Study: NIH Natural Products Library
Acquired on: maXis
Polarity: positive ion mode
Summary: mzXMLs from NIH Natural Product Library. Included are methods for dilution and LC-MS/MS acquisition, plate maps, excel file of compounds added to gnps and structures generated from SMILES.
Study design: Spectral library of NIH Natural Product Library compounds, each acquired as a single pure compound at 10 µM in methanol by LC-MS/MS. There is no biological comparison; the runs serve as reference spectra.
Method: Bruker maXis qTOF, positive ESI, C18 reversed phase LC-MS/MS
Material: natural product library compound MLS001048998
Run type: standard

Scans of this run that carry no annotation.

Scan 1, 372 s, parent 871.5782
107.968 (158)
195.100 (181)
210.207 (251)
226.956 (163)
231.097 (186)
304.679 (158)
324.914 (200)
327.924 (153)
328.923 (167)
354.203 (144)
357.158 (135)
358.176 (256)
360.188 (149)
371.175 (144)
439.151 (140)
466.263 (158)
521.167 (158)
537.398 (1000)
538.340 (205)
538.404 (488)
539.407 (144)
543.491 (153)
564.080 (181)
598.797 (163)
613.078 (200)
622.745 (149)
810.323 (200)
816.294 (163)

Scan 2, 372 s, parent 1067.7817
98.098 (413)
162.052 (424)
202.086 (348)
235.994 (511)
270.062 (370)
313.190 (348)
357.150 (489)
371.171 (467)
372.169 (511)
373.179 (500)
377.154 (435)
411.224 (391)
491.240 (370)
537.396 (848)
537.428 (457)
539.388 (446)
551.408 (424)
552.848 (348)
553.382 (1000)
554.384 (848)
554.435 (641)
555.363 (783)
555.397 (522)
610.346 (478)
702.756 (413)
708.487 (457)
799.881 (446)
1029.673 (359)

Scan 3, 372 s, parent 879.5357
158.962 (317)
222.908 (342)
248.960 (383)
339.214 (350)
360.747 (392)
361.235 (300)
365.100 (275)
365.132 (917)
366.144 (383)
367.217 (367)
367.251 (275)
371.153 (567)
385.173 (433)
404.195 (375)
410.885 (333)
425.102 (325)
488.170 (308)
516.172 (308)
535.457 (350)
537.394 (1000)
538.397 (617)
539.414 (392)
540.392 (283)
644.982 (275)
667.188 (292)
700.042 (392)
703.068 (275)
753.322 (283)

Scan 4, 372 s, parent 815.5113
106.955 (273)
125.981 (187)
142.063 (225)
158.968 (163)
183.092 (191)
242.964 (211)
304.179 (206)
331.175 (244)
358.147 (153)
370.861 (144)
466.878 (182)
473.927 (167)
477.164 (153)
537.153 (158)
537.306 (182)
537.408 (479)
538.400 (201)
539.384 (158)
541.433 (191)
551.413 (144)
593.316 (187)
594.762 (187)
637.031 (215)
683.032 (167)
715.279 (163)
730.390 (172)
731.439 (153)
815.511 (1000)

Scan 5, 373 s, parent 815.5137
188.067 (154)
189.982 (175)
220.800 (197)
243.939 (132)
289.304 (218)
292.873 (175)
297.242 (103)
299.260 (128)
301.077 (162)
373.164 (132)
377.823 (158)
386.796 (103)
416.849 (132)
446.136 (184)
490.349 (205)
512.146 (107)
537.391 (461)
537.638 (115)
538.408 (367)
539.401 (128)
546.153 (158)
567.294 (141)
591.083 (171)
660.317 (132)
689.069 (103)
801.852 (141)
810.827 (115)
815.512 (1000)

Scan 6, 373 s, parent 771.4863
140.148 (148)
156.075 (120)
199.101 (98)
200.096 (165)
271.165 (129)
302.879 (112)
304.144 (92)
331.164 (115)
347.177 (106)
359.222 (123)
371.167 (106)
372.173 (95)
419.192 (140)
419.229 (137)
421.212 (98)
457.311 (115)
475.904 (92)
501.478 (106)
507.262 (101)
522.853 (123)
523.222 (112)
537.375 (109)
541.239 (115)
591.083 (98)
628.120 (140)
668.319 (98)
689.278 (126)
771.490 (1000)

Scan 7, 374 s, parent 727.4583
127.033 (40)
129.986 (45)
177.117 (38)
199.089 (38)
213.111 (44)
227.129 (42)
243.122 (61)
287.150 (46)
293.872 (41)
331.222 (38)
347.170 (40)
371.167 (38)
391.181 (44)
399.172 (40)
415.079 (37)
484.886 (43)
531.990 (38)
537.369 (40)
537.398 (89)
575.892 (50)
636.679 (52)
640.149 (53)
641.351 (70)
642.360 (39)
650.396 (55)
676.840 (42)
723.968 (49)
727.459 (1000)

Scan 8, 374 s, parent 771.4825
142.063 (130)
155.073 (99)
183.092 (121)
185.857 (77)
214.120 (128)
215.085 (85)
280.149 (99)
318.201 (82)
331.171 (106)
335.120 (114)
375.193 (97)
386.319 (97)
477.721 (97)
507.266 (85)
507.302 (80)
535.061 (80)
537.407 (155)
538.404 (85)
553.770 (87)
557.171 (116)
614.098 (116)
630.402 (94)
639.439 (92)
687.387 (101)
695.226 (85)
715.465 (101)
753.198 (104)
771.486 (1000)

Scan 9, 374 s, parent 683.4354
111.042 (84)
155.066 (119)
156.080 (86)
171.095 (98)
173.079 (90)
191.004 (92)
213.117 (123)
223.970 (68)
245.100 (102)
257.129 (84)
262.111 (70)
271.146 (121)
295.132 (88)
324.885 (82)
329.233 (92)
371.835 (80)
373.164 (88)
389.184 (82)
418.952 (76)
420.240 (88)
432.189 (70)
537.401 (115)
597.324 (149)
622.814 (78)
653.110 (76)
672.008 (68)
680.454 (92)
683.439 (1000)

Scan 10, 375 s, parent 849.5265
132.987 (225)
226.042 (269)
236.985 (214)
263.938 (236)
299.184 (198)
321.247 (214)
333.225 (220)
335.141 (286)
337.092 (209)
339.177 (176)
340.968 (170)
371.160 (434)
456.146 (192)
502.798 (176)
534.062 (247)
535.185 (192)
536.844 (209)
537.400 (1000)
538.398 (714)
539.384 (308)
572.720 (236)
577.335 (203)
607.684 (286)
677.783 (247)
695.924 (176)
807.990 (181)
808.974 (192)
849.537 (192)

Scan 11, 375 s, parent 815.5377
134.880 (23)
185.057 (23)
240.102 (23)
301.139 (63)
303.150 (25)
328.050 (30)
332.941 (23)
361.189 (22)
367.224 (25)
371.162 (23)
416.861 (25)
435.272 (25)
437.197 (22)
444.774 (25)
473.350 (23)
482.540 (32)
536.401 (26)
536.941 (22)
537.093 (27)
537.270 (22)
537.395 (1000)
537.619 (28)
538.402 (350)
539.398 (117)
540.124 (30)
540.394 (56)
687.032 (23)
727.452 (30)

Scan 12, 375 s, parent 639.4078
127.046 (210)
133.067 (159)
142.068 (152)
199.087 (123)
230.102 (163)
256.286 (163)
271.148 (152)
283.259 (145)
301.139 (141)
331.179 (127)
343.870 (130)
361.193 (217)
375.200 (145)
375.308 (192)
380.062 (174)
391.196 (130)
499.171 (181)
513.254 (134)
553.294 (225)
555.017 (138)
555.382 (149)
558.139 (163)
581.335 (210)
586.283 (163)
593.704 (130)
622.477 (185)
635.379 (167)
639.406 (1000)

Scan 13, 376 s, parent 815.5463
302.147 (25)
537.396 (1000)
538.398 (374)
539.396 (142)
540.396 (32)

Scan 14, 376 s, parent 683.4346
113.841 (34)
185.082 (39)
204.985 (36)
213.106 (34)
214.119 (36)
215.091 (34)
244.128 (35)
271.162 (39)
273.145 (31)
288.164 (31)
305.879 (34)
331.172 (31)
349.164 (30)
365.145 (33)
391.196 (31)
403.211 (30)
406.178 (37)
419.220 (54)
420.191 (31)
422.831 (40)
551.576 (31)
557.291 (40)
597.332 (83)
598.341 (50)
599.311 (47)
657.435 (34)
659.355 (31)
683.439 (1000)

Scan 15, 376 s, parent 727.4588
199.095 (82)
216.090 (90)
243.016 (82)
246.101 (76)
271.153 (71)
290.890 (102)
303.135 (69)
317.190 (78)
354.922 (78)
359.206 (76)
405.184 (71)
409.905 (80)
419.270 (116)
435.214 (71)
447.178 (90)
498.936 (78)
516.750 (86)
587.233 (80)
596.486 (69)
624.241 (92)
641.346 (71)
646.003 (82)
649.463 (80)
652.403 (90)
655.344 (86)
681.399 (94)
724.506 (75)
727.457 (1000)

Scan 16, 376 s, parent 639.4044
111.042 (94)
127.037 (50)
157.074 (53)
186.087 (59)
199.103 (61)
199.761 (50)
213.102 (51)
249.079 (62)
297.063 (52)
302.141 (53)
303.145 (88)
318.162 (46)
361.196 (83)
362.198 (69)
373.979 (45)
375.204 (60)
392.256 (63)
398.036 (51)
507.293 (50)
523.932 (50)
531.311 (51)
538.413 (50)
553.303 (96)
554.305 (69)
558.280 (49)
558.449 (62)
570.788 (52)
639.409 (1000)

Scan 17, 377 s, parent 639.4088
127.033 (44)
141.049 (37)
155.030 (34)
155.066 (61)
156.076 (44)
186.092 (34)
238.046 (36)
241.207 (37)
243.120 (37)
301.137 (35)
303.146 (52)
347.167 (35)
361.191 (60)
365.130 (53)
372.936 (35)
376.191 (35)
389.776 (38)
504.690 (38)
513.280 (46)
514.289 (53)
537.393 (44)
542.599 (38)
553.294 (37)
554.303 (69)
574.349 (39)
606.888 (41)
609.484 (41)
639.407 (1000)

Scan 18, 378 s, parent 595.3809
97.032 (50)
127.037 (62)
155.064 (65)
162.960 (51)
169.091 (45)
171.066 (86)
183.088 (57)
184.100 (43)
184.119 (57)
188.077 (65)
202.080 (54)
233.101 (48)
234.988 (44)
243.124 (111)
273.134 (49)
312.130 (49)
315.186 (52)
317.109 (62)
317.138 (43)
331.173 (43)
346.939 (43)
373.178 (59)
509.279 (118)
511.271 (45)
542.275 (48)
542.534 (48)
575.408 (50)
595.385 (1000)

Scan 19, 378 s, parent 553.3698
112.051 (131)
127.035 (157)
127.825 (112)
142.062 (170)
156.077 (125)
171.066 (135)
186.087 (119)
187.883 (115)
219.144 (151)
222.973 (112)
262.126 (151)
269.120 (131)
277.218 (163)
283.228 (119)
313.175 (141)
317.065 (167)
334.810 (128)
342.855 (176)
366.141 (119)
371.155 (151)
395.886 (179)
401.717 (144)
465.242 (192)
466.287 (135)
472.159 (119)
551.233 (147)
551.298 (122)
551.352 (1000)

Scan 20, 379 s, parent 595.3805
110.102 (29)
127.042 (37)
155.069 (53)
156.078 (54)
186.087 (48)
200.104 (141)
215.082 (34)
227.127 (36)
229.984 (35)
243.119 (42)
253.001 (29)
277.079 (35)
287.147 (37)
288.146 (29)
303.141 (31)
315.136 (30)
319.234 (29)
331.192 (41)
332.156 (36)
347.172 (39)
363.195 (39)
375.207 (45)
400.827 (38)
403.226 (33)
449.271 (31)
509.277 (115)
510.270 (38)
595.381 (1000)

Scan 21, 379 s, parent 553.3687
111.073 (90)
127.043 (84)
142.060 (80)
155.069 (88)
157.086 (98)
188.072 (86)
199.096 (141)
200.090 (80)
230.111 (109)
244.137 (82)
259.125 (86)
266.238 (82)
271.154 (74)
283.027 (100)
287.162 (92)
312.312 (84)
313.189 (141)
333.809 (86)
380.818 (96)
412.224 (78)
462.298 (78)
465.246 (387)
488.282 (82)
499.254 (98)
509.292 (100)
548.442 (76)
551.349 (1000)
551.443 (102)

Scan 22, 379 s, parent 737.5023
135.009 (180)
187.900 (202)
226.955 (466)
226.991 (259)
227.120 (185)
227.255 (112)
268.030 (202)
302.189 (107)
312.221 (169)
365.140 (202)
373.155 (185)
399.124 (129)
442.999 (275)
459.137 (169)
519.212 (169)
523.379 (202)
537.386 (230)
538.384 (163)
588.940 (208)
611.997 (112)
651.217 (185)
673.048 (197)
673.926 (112)
674.133 (264)
728.548 (230)
735.441 (112)
735.527 (230)
737.499 (1000)

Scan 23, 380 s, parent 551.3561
112.047 (40)
127.044 (47)
155.068 (69)
155.874 (41)
156.077 (37)
171.056 (46)
171.979 (39)
172.084 (53)
184.104 (37)
199.092 (67)
209.085 (42)
214.111 (55)
215.091 (59)
218.090 (47)
224.780 (47)
230.120 (38)
242.771 (37)
273.013 (38)
365.235 (38)
377.957 (38)
385.458 (38)
425.214 (68)
465.246 (237)
467.263 (40)
479.268 (39)
506.275 (43)
534.678 (47)
551.355 (1000)

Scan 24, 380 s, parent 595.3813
155.064 (75)
156.961 (79)
171.063 (59)
185.081 (70)
186.098 (65)
199.083 (57)
214.114 (59)
215.085 (76)
228.947 (70)
239.988 (60)
243.124 (86)
257.130 (65)
302.248 (64)
304.974 (67)
319.188 (91)
325.926 (64)
331.169 (62)
381.187 (60)
402.839 (60)
404.898 (70)
469.253 (68)
475.408 (94)
509.273 (110)
516.604 (75)
523.303 (59)
572.619 (65)
592.379 (65)
595.380 (1000)

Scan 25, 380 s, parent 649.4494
107.966 (53)
133.083 (40)
162.939 (30)
209.028 (42)
214.892 (57)
216.986 (32)
227.984 (36)
261.135 (39)
313.210 (40)
321.175 (29)
329.214 (37)
355.946 (42)
371.174 (50)
373.144 (35)
378.453 (55)
401.131 (32)
419.151 (36)
437.263 (75)
481.263 (81)
484.793 (41)
505.182 (41)
522.857 (37)
537.364 (29)
549.035 (37)
552.252 (34)
560.717 (32)
647.454 (35)
649.448 (1000)

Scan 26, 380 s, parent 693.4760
125.059 (149)
278.828 (176)
296.206 (344)
348.141 (351)
352.201 (176)
355.072 (162)
382.852 (257)
419.167 (196)
442.162 (176)
442.824 (284)
463.258 (230)
475.452 (284)
476.780 (196)
516.364 (236)
519.835 (142)
537.398 (250)
538.375 (135)
540.700 (182)
558.194 (297)
571.157 (223)
596.110 (243)
610.133 (162)
623.429 (169)
652.981 (223)
674.837 (203)
688.988 (216)
689.276 (149)
693.474 (1000)

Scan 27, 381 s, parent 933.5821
135.010 (46)
188.883 (49)
228.123 (41)
235.929 (40)
261.045 (63)
285.107 (55)
388.994 (46)
401.402 (48)
412.147 (44)
412.378 (46)
417.165 (48)
418.214 (42)
418.247 (66)
418.316 (53)
419.122 (54)
419.176 (196)
420.191 (86)
421.231 (83)
422.323 (75)
506.834 (57)
537.397 (1000)
538.403 (205)
538.740 (58)
539.397 (91)
540.409 (59)
555.372 (50)
622.421 (42)
815.518 (42)

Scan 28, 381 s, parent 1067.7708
263.188 (144)
286.915 (197)
313.179 (520)
317.955 (247)
332.131 (161)
367.155 (148)
369.152 (170)
385.179 (148)
447.051 (175)
489.229 (144)
503.261 (144)
523.813 (179)
536.326 (157)
537.396 (296)
538.389 (238)
539.387 (220)
553.378 (1000)
553.436 (148)
553.685 (161)
554.377 (713)
555.358 (471)
570.083 (144)
617.767 (170)
668.744 (166)
712.756 (152)
799.333 (197)
810.111 (157)
958.528 (148)

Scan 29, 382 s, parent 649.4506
117.145 (156)
123.113 (162)
143.020 (146)
149.960 (128)
226.949 (112)
234.921 (93)
296.916 (84)
297.949 (97)
307.049 (100)
310.834 (109)
316.152 (97)
346.922 (78)
364.863 (87)
371.171 (125)
372.157 (78)
401.051 (90)
419.754 (109)
429.231 (159)
494.446 (106)
499.843 (112)
530.489 (178)
550.823 (165)
565.124 (162)
565.166 (109)
642.552 (87)
644.880 (69)
647.435 (75)
649.448 (1000)

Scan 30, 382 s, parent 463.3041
127.038 (65)
154.822 (80)
173.019 (99)
180.088 (59)
188.067 (64)
194.025 (78)
194.119 (83)
215.082 (62)
235.239 (64)
242.870 (62)
243.121 (69)
249.949 (78)
270.284 (60)
293.046 (65)
319.181 (64)
337.160 (82)
365.164 (67)
377.191 (145)
383.109 (60)
403.230 (64)
417.149 (69)
419.162 (59)
435.363 (65)
437.201 (72)
440.169 (60)
451.507 (62)
453.272 (62)
463.302 (1000)

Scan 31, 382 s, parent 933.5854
107.964 (160)
115.959 (139)
129.995 (160)
240.951 (139)
250.897 (194)
301.125 (215)
308.065 (148)
319.220 (139)
322.168 (194)
337.869 (143)
346.262 (224)
414.276 (135)
414.835 (143)
418.296 (181)
419.182 (215)
420.170 (257)
421.240 (143)
421.277 (135)
422.286 (173)
437.650 (169)
444.950 (156)
445.887 (156)
497.181 (177)
537.391 (1000)
538.402 (291)
539.394 (135)
610.370 (143)
616.373 (194)

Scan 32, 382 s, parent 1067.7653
313.180 (152)
357.021 (125)
371.171 (219)
388.139 (116)
395.103 (143)
403.223 (170)
422.777 (161)
463.790 (121)
501.156 (143)
512.879 (112)
537.385 (245)
538.408 (152)
539.383 (138)
551.413 (170)
551.832 (174)
553.367 (1000)
554.387 (540)
555.369 (326)
556.381 (152)
557.147 (125)
586.109 (143)
603.652 (121)
642.708 (134)
753.290 (179)
787.298 (138)
882.338 (156)
899.542 (165)
965.820 (121)

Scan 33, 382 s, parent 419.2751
151.032 (219)
151.823 (148)
168.915 (155)
171.069 (290)
191.081 (297)
217.758 (290)
227.195 (226)
227.880 (213)
232.846 (258)
250.179 (284)
265.878 (200)
282.964 (110)
293.152 (155)
294.004 (32)
306.038 (290)
310.017 (239)
333.173 (226)
419.279 (1000)

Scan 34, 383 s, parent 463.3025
111.044 (59)
127.037 (76)
128.064 (98)
170.089 (68)
171.066 (76)
186.098 (96)
197.914 (91)
203.040 (69)
215.084 (95)
258.882 (63)
277.006 (63)
287.958 (61)
332.196 (64)
337.168 (174)
341.750 (76)
344.870 (61)
377.190 (78)
383.175 (68)
385.295 (63)
397.139 (102)
401.173 (105)
415.853 (68)
420.195 (73)
430.823 (95)
437.174 (78)
438.000 (98)
438.221 (63)
463.302 (1000)

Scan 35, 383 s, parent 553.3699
133.090 (247)
177.159 (193)
205.050 (146)
215.097 (163)
237.114 (117)
239.159 (167)
243.115 (163)
287.137 (172)
296.682 (125)
303.134 (180)
313.178 (130)
315.175 (201)
330.252 (134)
331.182 (172)
344.977 (96)
371.159 (113)
371.216 (167)
376.372 (209)
401.334 (222)
402.911 (59)
506.534 (184)
521.542 (105)
551.163 (146)
551.352 (1000)
553.368 (121)

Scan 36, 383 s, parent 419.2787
127.035 (219)
138.021 (193)
143.933 (130)
171.061 (172)
205.090 (147)
211.009 (134)
221.061 (202)
234.988 (122)
253.004 (193)
273.217 (210)
281.109 (185)
283.312 (235)
293.131 (416)
295.326 (55)
321.196 (118)
333.173 (97)
342.258 (105)
357.958 (118)
366.160 (118)
385.282 (130)
386.874 (109)
414.750 (63)
415.390 (185)
415.918 (109)
419.278 (1000)

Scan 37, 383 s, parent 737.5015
127.853 (122)
252.995 (106)
260.997 (98)
293.359 (85)
322.868 (64)
356.795 (72)
371.158 (111)
382.778 (80)
385.173 (64)
391.294 (69)
403.170 (127)
434.807 (90)
493.747 (135)
501.940 (80)
537.400 (77)
537.418 (80)
538.407 (96)
569.356 (101)
590.608 (66)
592.656 (64)
677.782 (85)
685.399 (64)
691.446 (117)
698.782 (93)
721.401 (130)
735.447 (90)
735.490 (74)
737.500 (1000)

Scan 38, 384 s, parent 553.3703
139.071 (177)
156.063 (117)
158.965 (133)
177.103 (130)
263.195 (133)
264.967 (100)
283.266 (160)
286.952 (90)
290.849 (160)
308.229 (73)
313.187 (127)
318.023 (103)
333.170 (117)
367.884 (33)
372.168 (123)
410.259 (120)
432.971 (150)
465.236 (107)
501.410 (60)
505.130 (137)
524.629 (33)
525.756 (33)
539.032 (113)
546.930 (93)
549.208 (163)
551.253 (87)
551.352 (1000)
553.372 (110)

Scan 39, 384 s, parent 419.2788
142.105 (183)
157.061 (188)
160.109 (285)
189.193 (59)
204.988 (151)
234.001 (242)
269.182 (215)
293.142 (414)
341.243 (247)
344.667 (188)
367.125 (161)
368.927 (215)
399.813 (188)
403.127 (167)
404.471 (48)
419.276 (1000)

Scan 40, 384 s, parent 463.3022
130.936 (120)
132.930 (101)
155.003 (156)
186.082 (145)
202.134 (149)
211.082 (54)
215.074 (105)
225.094 (72)
267.865 (145)
281.971 (116)
284.171 (83)
289.907 (123)
319.846 (87)
332.883 (149)
337.160 (109)
365.153 (141)
377.091 (134)
385.310 (170)
395.091 (134)
401.171 (181)
419.188 (159)
435.152 (167)
437.205 (149)
438.863 (62)
439.948 (76)
461.342 (152)
463.304 (1000)

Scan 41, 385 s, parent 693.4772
106.949 (66)
136.071 (74)
182.091 (71)
220.933 (60)
253.876 (58)
287.134 (87)
288.921 (56)
332.709 (52)
346.332 (66)
347.274 (48)
357.142 (73)
371.162 (174)
412.221 (77)
413.272 (66)
527.382 (79)
536.489 (44)
540.400 (55)
583.558 (53)
589.081 (47)
589.173 (87)
646.686 (81)
652.855 (52)
673.907 (53)
676.053 (71)
678.068 (58)
685.426 (50)
689.679 (53)
693.473 (1000)

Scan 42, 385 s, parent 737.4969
132.985 (259)
216.987 (230)
229.264 (315)
242.914 (197)
300.987 (281)
301.204 (169)
325.883 (208)
354.206 (230)
365.000 (157)
371.178 (169)
375.242 (236)
386.272 (236)
429.272 (202)
441.301 (118)
512.871 (236)
528.360 (185)
537.379 (208)
538.417 (281)
540.243 (90)
562.827 (129)
567.074 (107)
631.096 (174)
662.486 (202)
673.432 (292)
692.458 (101)
734.471 (124)
735.497 (191)
737.495 (1000)

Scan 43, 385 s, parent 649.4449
171.056 (58)
172.935 (61)
242.957 (64)
271.155 (55)
295.836 (67)
343.350 (59)
352.183 (48)
368.289 (47)
369.130 (75)
381.017 (83)
389.172 (67)
433.215 (80)
434.753 (62)
451.820 (45)
462.445 (61)
491.323 (69)
501.098 (45)
512.452 (50)
516.261 (48)
543.129 (58)
562.902 (53)
585.377 (58)
588.367 (48)
604.425 (75)
633.524 (59)
647.410 (105)
647.486 (47)
649.451 (1000)

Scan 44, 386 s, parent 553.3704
112.043 (321)
117.959 (239)
137.146 (151)
144.928 (289)
195.108 (195)
215.088 (233)
287.138 (283)
301.187 (57)
313.177 (289)
314.180 (283)
325.269 (207)
371.992 (258)
382.269 (233)
451.921 (195)
473.346 (189)
474.370 (270)
478.055 (195)
518.285 (289)
519.844 (270)
527.354 (132)
550.379 (195)
551.358 (1000)
551.790 (233)
553.372 (233)

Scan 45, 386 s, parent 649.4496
216.984 (53)
245.888 (43)
262.253 (39)
315.190 (39)
325.197 (57)
326.875 (44)
333.657 (33)
358.912 (45)
371.157 (44)
375.266 (34)
382.432 (42)
439.109 (34)
459.279 (49)
469.116 (46)
475.296 (36)
484.684 (39)
501.103 (40)
531.233 (40)
545.214 (40)
553.241 (42)
560.379 (41)
587.445 (34)
589.811 (36)
590.328 (46)
590.817 (39)
614.798 (40)
647.410 (72)
649.450 (1000)

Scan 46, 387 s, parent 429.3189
132.025 (91)
135.118 (68)
156.999 (41)
188.982 (95)
220.247 (59)
238.129 (116)
256.126 (73)
261.140 (125)
262.137 (82)
291.155 (84)
311.294 (104)
312.293 (59)
330.125 (86)
337.192 (11)
337.803 (63)
343.132 (20)
344.848 (66)
356.025 (84)
360.444 (102)
379.355 (100)
401.171 (91)
408.314 (82)
420.146 (39)
429.320 (1000)

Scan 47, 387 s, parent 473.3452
113.964 (150)
143.004 (179)
162.970 (132)
172.114 (222)
183.062 (167)
222.910 (141)
222.970 (150)
257.143 (154)
269.950 (150)
292.171 (175)
305.155 (197)
306.150 (64)
311.294 (115)
321.867 (150)
339.158 (132)
363.173 (175)
367.716 (47)
372.176 (73)
375.032 (21)
406.165 (77)
410.868 (111)
420.195 (175)
447.262 (111)
473.347 (1000)

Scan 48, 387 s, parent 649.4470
121.065 (139)
135.000 (117)
150.021 (157)
215.877 (201)
216.913 (164)
220.930 (139)
232.078 (161)
234.998 (47)
275.237 (142)
323.723 (91)
325.276 (146)
353.940 (135)
370.845 (124)
371.153 (142)
374.160 (128)
419.175 (102)
443.138 (102)
570.126 (77)
590.869 (117)
595.207 (47)
639.919 (18)
646.832 (36)
649.450 (1000)

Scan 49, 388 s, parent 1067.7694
128.960 (338)
200.220 (241)
226.952 (317)
300.872 (324)
313.180 (359)
314.180 (234)
323.158 (248)
371.167 (255)
385.185 (310)
401.877 (262)
403.190 (317)
468.805 (234)
480.351 (262)
498.082 (269)
508.148 (262)
522.370 (248)
537.397 (290)
539.424 (407)
553.375 (1000)
554.365 (352)
554.427 (290)
555.375 (538)
555.410 (427)
601.053 (269)
658.031 (255)
683.067 (255)
719.446 (283)
733.479 (241)

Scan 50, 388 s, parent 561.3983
112.950 (43)
127.039 (53)
139.052 (31)
193.144 (38)
237.914 (47)
244.125 (44)
281.289 (38)
293.175 (43)
294.356 (22)
294.697 (17)
298.169 (29)
328.839 (26)
357.144 (48)
358.983 (32)
371.147 (49)
378.054 (19)
389.081 (34)
433.289 (43)
500.715 (23)
537.014 (40)
538.906 (36)
555.372 (27)
556.296 (40)
556.672 (26)
559.324 (29)
559.856 (31)
561.399 (1000)

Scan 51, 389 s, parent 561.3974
176.067 (26)
176.945 (41)
228.243 (29)
250.168 (34)
262.881 (36)
277.010 (59)
293.176 (56)
294.178 (49)
314.911 (25)
339.165 (31)
342.067 (35)
349.205 (26)
353.974 (39)
371.155 (30)
379.736 (32)
441.937 (25)
449.159 (32)
473.081 (28)
478.208 (41)
494.225 (33)
494.717 (32)
510.269 (29)
511.479 (39)
513.357 (26)
515.285 (26)
525.861 (28)
535.383 (28)
561.399 (1000)
